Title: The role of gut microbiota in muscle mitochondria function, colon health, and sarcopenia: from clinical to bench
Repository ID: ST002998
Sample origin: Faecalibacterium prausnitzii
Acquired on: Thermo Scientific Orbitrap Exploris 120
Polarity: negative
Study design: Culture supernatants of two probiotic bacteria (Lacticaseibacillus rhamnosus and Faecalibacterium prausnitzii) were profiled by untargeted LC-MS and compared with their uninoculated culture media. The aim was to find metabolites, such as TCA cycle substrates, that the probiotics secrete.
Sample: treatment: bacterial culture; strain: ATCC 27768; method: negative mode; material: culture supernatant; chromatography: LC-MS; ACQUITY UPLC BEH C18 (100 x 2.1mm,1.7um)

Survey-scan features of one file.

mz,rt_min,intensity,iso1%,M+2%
171.0,2.26,3.0e5,-,-
456.2,2.26,2.1e5,-,-
404.2,2.27,2.4e6,-,-
471.3,2.27,1.7e6,22,-
731.4,2.27,1.5e6,-,-
457.2,2.27,6.1e5,-,-
274.1,2.27,6.1e5,-,-
464.2,2.27,5.7e5,-,-
143.0,2.27,5.0e5,-,-
647.3,2.27,4.2e5,-,-
600.3,2.27,4.0e5,-,-
518.3,2.27,3.1e5,-,-
1000.6,2.27,2.8e5,72,-
334.2,2.27,2.6e5,-,-
385.2,2.27,1.5e5,-,-
528.3,2.28,1.7e6,29,-
207.1,2.28,1.5e6,-,-
449.2,2.28,1.1e6,28,-
280.1,2.28,8.2e5,-,-
501.3,2.28,7.3e5,-,-
505.2,2.28,7.3e5,-,-
208.1,2.28,6.5e5,-,-
651.4,2.28,4.5e5,-,-
323.1,2.28,2.4e5,-,-
111.0,2.30,2.6e6,8,-
184.1,2.30,1.6e6,-,-
397.1,2.30,1.3e6,17,-
521.3,2.30,1.2e6,27,-
304.1,2.30,9.7e5,-,-
306.2,2.30,6.6e5,-,-
667.4,2.30,5.8e5,35,-
373.2,2.30,4.6e5,-,-
392.2,2.30,4.2e5,-,-
496.3,2.30,3.5e5,-,-
546.3,2.30,3.4e5,-,-
421.2,2.30,2.8e5,-,-
162.0,2.30,2.0e5,-,-
507.2,2.31,1.2e6,-,-
298.1,2.31,9.7e5,-,-
540.3,2.31,5.6e5,-,-
630.2,2.31,4.3e5,-,-
570.3,2.31,3.9e5,-,-
645.3,2.31,3.2e5,-,-
465.2,2.31,3.1e5,-,-
542.3,2.31,3.1e5,-,-
308.1,2.31,3.1e5,-,-
338.1,2.31,2.5e5,-,-
422.1,2.31,2.5e5,-,-
470.2,2.31,2.1e5,-,-
602.3,2.31,2.0e5,-,-
151.0,2.32,2.2e6,9,-
508.3,2.32,1.7e6,24,-
405.2,2.32,9.6e5,18,-
183.1,2.32,5.9e5,-,-
225.1,2.32,4.4e5,-,-
264.1,2.32,3.7e5,-,-
218.1,2.32,2.9e5,-,-
253.1,2.32,2.5e5,-,-
580.3,2.32,2.3e5,-,-
129.0,2.32,1.4e5,-,-
455.3,2.33,2.2e6,23,-
411.2,2.33,2.1e6,24,-
174.1,2.33,1.7e6,-,-
160.1,2.33,1.3e6,-,-
105.0,2.33,9.3e5,-,-
335.9,2.33,5.9e5,-,-
447.2,2.33,4.5e5,-,-
271.1,2.33,3.9e5,-,-
144.1,2.33,3.9e5,-,-
560.3,2.33,2.6e5,-,-
219.0,2.33,2.3e5,-,-
395.2,2.33,2.3e5,-,-
418.1,2.33,1.9e5,-,-
245.1,2.34,2.9e6,11,-
346.1,2.34,2.2e6,-,-
431.2,2.34,1.7e6,21,-
147.1,2.34,1.3e6,-,-
350.2,2.34,1.0e6,18,-
192.0,2.34,5.9e5,-,-
278.1,2.34,5.1e5,-,-
475.2,2.34,2.7e5,-,-
98.6,2.34,2.5e5,-,-
248.1,2.34,2.1e5,-,-
95.0,2.34,1.5e5,-,-
159.0,2.34,1.5e5,-,-
592.3,2.34,1.4e5,-,-
277.1,2.35,1.2e6,-,-
216.9,2.35,1.1e6,-,-
254.1,2.35,8.9e5,-,-
568.3,2.35,6.1e5,-,-
343.1,2.35,5.7e5,-,-
482.2,2.35,1.9e5,-,-
137.1,2.35,1.4e5,-,-
503.2,2.36,2.0e6,25,24
176.0,2.36,2.0e6,-,-
389.2,2.36,1.4e6,-,-
528.3,2.36,1.4e6,-,-
199.1,2.36,1.2e6,-,-
643.4,2.36,9.9e5,-,-
170.1,2.36,9.6e5,-,-
536.3,2.36,9.3e5,23,-
200.1,2.36,6.0e5,-,-
381.2,2.36,4.2e5,-,-
685.3,2.36,2.1e5,-,-
675.4,2.36,1.8e5,-,-
707.3,2.36,1.7e5,-,-
145.1,2.36,1.6e5,-,-
738.4,2.36,1.6e5,-,-
168.1,2.36,1.6e5,-,-
614.3,2.36,1.4e5,-,-
627.3,2.36,1.3e5,-,-
436.1,2.37,1.3e6,-,-
457.2,2.37,6.8e5,-,-
404.2,2.37,5.2e5,-,-
664.3,2.37,3.6e5,35,-
510.3,2.37,3.1e5,-,-
403.3,2.37,3.1e5,-,-
986.5,2.37,2.1e5,-,-
715.3,2.37,1.9e5,-,-
718.4,2.37,1.6e5,-,-
623.3,2.37,1.4e5,-,-
157.1,2.37,1.4e5,-,-
576.3,2.38,1.9e6,34,21
639.3,2.38,1.6e6,35,-
329.2,2.38,1.3e6,-,-
487.2,2.38,1.0e6,-,-
448.1,2.38,9.7e5,-,-
671.3,2.38,6.8e5,25,-
461.2,2.38,6.6e5,16,-
541.1,2.38,5.6e5,46,-
169.1,2.38,4.9e5,-,-
255.2,2.38,4.8e5,-,-
419.2,2.38,4.4e5,-,-
399.2,2.38,4.3e5,-,-
515.2,2.38,3.4e5,-,-
167.1,2.38,3.3e5,-,-
495.2,2.38,2.8e5,-,-
701.3,2.38,2.5e5,-,-
735.3,2.38,2.4e5,-,-
513.2,2.38,2.2e5,-,-
181.1,2.38,2.0e5,-,-
624.3,2.38,1.9e5,-,-
70.5,2.38,1.6e5,-,-
444.2,2.38,1.6e5,-,-
369.2,2.38,1.5e5,-,-
281.2,2.38,1.5e5,-,-
474.2,2.38,1.4e5,-,-
155.0,2.38,1.3e5,-,-
348.1,2.39,2.1e6,13,-
546.3,2.39,2.1e6,25,12
188.1,2.39,1.7e6,-,-
625.3,2.39,1.6e6,35,-
606.2,2.39,8.9e5,17,21
629.4,2.39,8.8e5,-,-
375.2,2.39,8.7e5,-,-
475.2,2.39,8.2e5,25,-
511.2,2.39,6.9e5,-,-
195.0,2.39,5.5e5,-,-
613.3,2.39,4.4e5,-,-
651.3,2.39,4.1e5,-,-
607.2,2.39,3.8e5,50,-
463.3,2.39,3.5e5,-,-
198.1,2.39,3.2e5,-,-
502.2,2.39,2.0e5,-,-
724.4,2.39,1.9e5,-,-
661.3,2.39,1.9e5,-,-
212.1,2.39,1.6e5,-,-
599.3,2.41,8.5e5,-,-
518.3,2.41,8.1e5,-,-
659.3,2.41,6.1e5,-,-
321.1,2.41,5.6e5,-,-
564.3,2.41,5.0e5,-,-
433.2,2.41,4.0e5,-,-
319.2,2.41,2.1e5,-,-
704.4,2.41,2.0e5,-,-
300.2,2.42,1.7e6,16,-
243.1,2.42,1.5e6,9,-
390.1,2.42,9.2e5,-,-
673.4,2.42,7.4e5,38,-
590.3,2.42,4.4e5,31,-
322.1,2.42,4.3e5,-,-
367.1,2.42,3.6e5,-,-
603.4,2.42,2.4e5,-,-
79.0,2.42,1.6e5,-,-
538.3,2.42,1.3e5,-,-
173.1,2.43,2.8e6,-,-
177.0,2.43,1.2e6,-,-
156.1,2.43,7.8e5,-,-
143.0,2.43,5.7e5,-,-
534.3,2.43,4.1e5,-,-
593.3,2.43,2.4e5,-,-
493.2,2.43,2.1e5,-,-
162.0,2.43,1.8e5,-,-
270.1,2.43,1.7e5,-,-
391.2,2.44,2.9e6,21,-
219.1,2.44,2.0e6,10,-
600.2,2.44,1.9e6,38,-
215.1,2.44,1.8e6,-,-
376.2,2.44,1.3e6,-,-
514.3,2.44,6.4e5,-,-
504.3,2.44,4.7e5,-,-
275.1,2.44,4.5e5,-,-
105.0,2.44,3.4e5,-,-
225.1,2.44,2.3e5,-,-
401.2,2.45,1.7e6,19,-
272.2,2.45,8.1e5,-,-
487.2,2.45,6.5e5,-,-
669.3,2.45,4.4e5,32,-
318.1,2.45,4.3e5,-,-
526.3,2.45,4.2e5,-,-
473.2,2.45,4.1e5,-,-
604.3,2.45,4.1e5,-,-
203.1,2.45,4.0e5,-,-
407.2,2.45,3.9e5,-,-
416.2,2.45,3.7e5,-,-
246.1,2.45,3.6e5,-,-
359.1,2.45,3.4e5,-,-
500.3,2.45,3.2e5,-,-
309.1,2.45,2.6e5,-,-
618.3,2.45,1.8e5,-,-
566.3,2.45,1.7e5,-,-
699.4,2.45,1.6e5,-,-
450.2,2.46,1.8e6,-,-
210.1,2.46,1.6e6,14,-
477.2,2.46,1.0e6,21,-
304.1,2.46,7.3e5,-,-
263.1,2.46,5.5e5,-,-
290.1,2.46,5.5e5,-,-
619.3,2.46,2.9e5,-,-
774.4,2.46,2.3e5,-,-
532.2,2.46,2.1e5,-,-
691.3,2.46,2.1e5,-,-
124.0,2.46,2.1e5,-,-
347.1,2.47,3.0e6,-,-
519.3,2.47,1.3e6,26,-
170.1,2.47,7.5e5,-,-
687.3,2.47,7.1e5,31,-
677.3,2.47,4.7e5,35,-
200.1,2.47,4.1e5,-,-
497.3,2.47,1.5e5,-,-
585.3,2.48,4.2e5,-,-
772.4,2.48,2.9e5,-,-
575.3,2.48,1.8e5,-,-
214.1,2.49,2.1e6,-,-
196.1,2.49,1.1e6,-,-
469.2,2.49,4.7e5,-,-
218.1,2.49,4.5e5,-,-
503.3,2.49,4.0e5,-,-
432.2,2.49,3.6e5,-,-
153.0,2.49,2.3e5,-,-
535.2,2.49,2.0e5,-,-
332.1,2.51,2.4e6,-,-
274.1,2.51,2.3e6,-,-
429.2,2.51,1.3e6,19,-
560.2,2.51,1.1e6,27,-
554.3,2.51,9.7e5,29,21
371.2,2.51,9.2e5,-,-
715.4,2.51,8.8e5,42,-
255.2,2.51,5.6e5,-,-
662.3,2.51,3.4e5,-,-
419.2,2.51,3.2e5,-,-
85.0,2.51,2.9e5,-,-
502.2,2.51,2.8e5,-,-
645.3,2.51,2.3e5,-,-
657.3,2.51,2.2e5,-,-
641.3,2.51,2.1e5,-,-
278.1,2.51,1.5e5,-,-
249.1,2.52,2.5e6,-,-
163.1,2.52,2.2e6,-,-
611.3,2.52,1.8e6,39,-
479.2,2.52,9.3e5,-,-
570.3,2.52,9.3e5,34,-
800.5,2.52,6.4e5,44,-
602.3,2.52,3.8e5,38,-
564.3,2.52,3.7e5,-,-
958.5,2.52,2.4e5,-,-
633.3,2.52,1.8e5,-,-
125.0,2.52,1.7e5,-,-
82.9,2.52,1.4e5,-,-
223.1,2.53,1.5e6,22,-
247.1,2.53,9.8e5,8,-
260.1,2.53,7.6e5,-,-
767.5,2.53,7.6e5,50,-
390.2,2.53,5.5e5,-,-
205.1,2.53,5.3e5,-,-
675.3,2.53,2.3e5,-,-
752.4,2.53,1.8e5,-,-
88.0,2.54,2.2e6,-,-
726.4,2.54,9.6e5,35,-
141.0,2.54,7.7e5,-,-
463.3,2.54,5.3e5,-,-
784.4,2.54,3.0e5,26,-
301.1,2.54,1.6e5,-,-
696.4,2.55,7.4e5,32,-
576.3,2.55,6.1e5,-,-
659.3,2.55,5.9e5,27,-
797.5,2.55,3.6e5,46,-
588.3,2.55,3.4e5,-,-
655.3,2.55,3.3e5,30,-
447.2,2.55,3.3e5,-,-
788.4,2.55,2.8e5,-,-
469.3,2.56,1.1e6,-,-
234.1,2.56,3.9e5,-,-
754.4,2.56,2.4e5,-,-
181.1,2.56,2.0e5,-,-
237.1,2.56,1.7e5,-,-
348.1,2.57,1.1e6,-,-
514.3,2.57,1.1e6,29,-
302.2,2.57,8.8e5,-,-
682.4,2.57,3.1e5,-,-
568.3,2.58,1.3e6,-,-
597.3,2.58,3.4e5,-,-
75.0,2.59,1.8e6,-,-
334.1,2.59,1.2e6,-,-
503.2,2.59,6.5e5,-,-
571.3,2.59,4.9e5,-,-
988.5,2.59,3.7e5,-,-
300.2,2.61,2.4e6,-,-
245.1,2.61,1.8e6,-,-
607.3,2.61,1.7e6,-,-
180.1,2.61,1.7e6,-,-
423.2,2.61,1.7e6,-,-
391.2,2.61,1.5e6,-,-
512.3,2.61,1.2e6,-,-
360.2,2.61,1.1e6,-,-
498.3,2.61,1.1e6,-,-
405.2,2.61,8.8e5,-,-
465.2,2.61,6.0e5,-,-
556.3,2.61,5.9e5,-,-
451.2,2.61,5.0e5,-,-
641.4,2.61,3.9e5,-,-
500.2,2.61,3.7e5,-,-
318.1,2.61,3.6e5,-,-
114.1,2.61,2.2e5,-,-
356.1,2.62,2.9e6,-,-
380.2,2.62,2.8e6,-,-
351.1,2.62,2.6e6,33,-
378.1,2.62,2.4e6,-,-
244.1,2.62,2.2e6,-,-
545.3,2.62,2.1e6,42,-
316.2,2.62,2.1e6,-,-
205.1,2.62,2.1e6,-,-
468.2,2.62,2.0e6,-,-
338.2,2.62,1.9e6,-,-
415.2,2.62,1.7e6,-,-
283.1,2.62,1.6e6,-,-
366.1,2.62,1.3e6,-,-
309.2,2.62,1.3e6,-,-
257.1,2.62,1.2e6,-,-
329.1,2.62,1.1e6,-,-
541.2,2.62,1.1e6,-,-
462.2,2.62,1.1e6,-,-
463.2,2.62,1.0e6,-,-
311.1,2.62,9.0e5,-,-
501.2,2.62,8.7e5,-,-
461.2,2.62,8.4e5,-,-
740.4,2.62,7.9e5,-,-
246.1,2.62,7.7e5,-,-
488.3,2.62,7.7e5,-,-
506.3,2.62,7.6e5,-,-
103.1,2.62,7.5e5,-,-
527.3,2.62,7.2e5,-,-
319.1,2.62,6.5e5,-,-
538.3,2.62,5.9e5,-,-
243.1,2.62,5.8e5,-,-
456.3,2.62,5.6e5,-,-
479.2,2.62,5.4e5,-,-
543.2,2.62,5.3e5,-,-
587.3,2.62,5.1e5,-,-
265.1,2.62,4.8e5,-,-
517.2,2.62,4.7e5,-,-
518.2,2.62,4.6e5,-,-
511.3,2.62,4.4e5,-,-
472.3,2.62,4.3e5,-,-
372.2,2.62,4.2e5,-,-
552.3,2.62,4.1e5,-,-
523.2,2.62,3.7e5,-,-
411.2,2.62,3.3e5,-,-
192.1,2.63,2.2e6,-,-
190.1,2.63,1.9e6,23,-
322.1,2.63,1.3e6,-,-
262.1,2.63,1.2e6,-,-
229.1,2.63,1.0e6,-,-
230.1,2.63,9.1e5,-,-
178.0,2.63,3.1e5,-,-
469.3,2.64,1.3e6,-,-
177.0,2.64,1.2e6,-,-
314.1,2.64,9.0e5,-,-
186.1,2.64,4.3e5,-,-
509.2,2.65,2.4e6,-,-
600.2,2.65,2.4e6,61,24
548.2,2.65,1.8e6,-,-
253.1,2.65,1.7e6,-,-
526.3,2.65,1.5e6,-,-
358.2,2.65,1.4e6,-,-
368.1,2.65,1.4e6,-,-
438.1,2.65,1.4e6,-,-
484.3,2.65,1.3e6,-,-
786.4,2.65,1.1e6,-,-
381.2,2.65,9.1e5,-,-
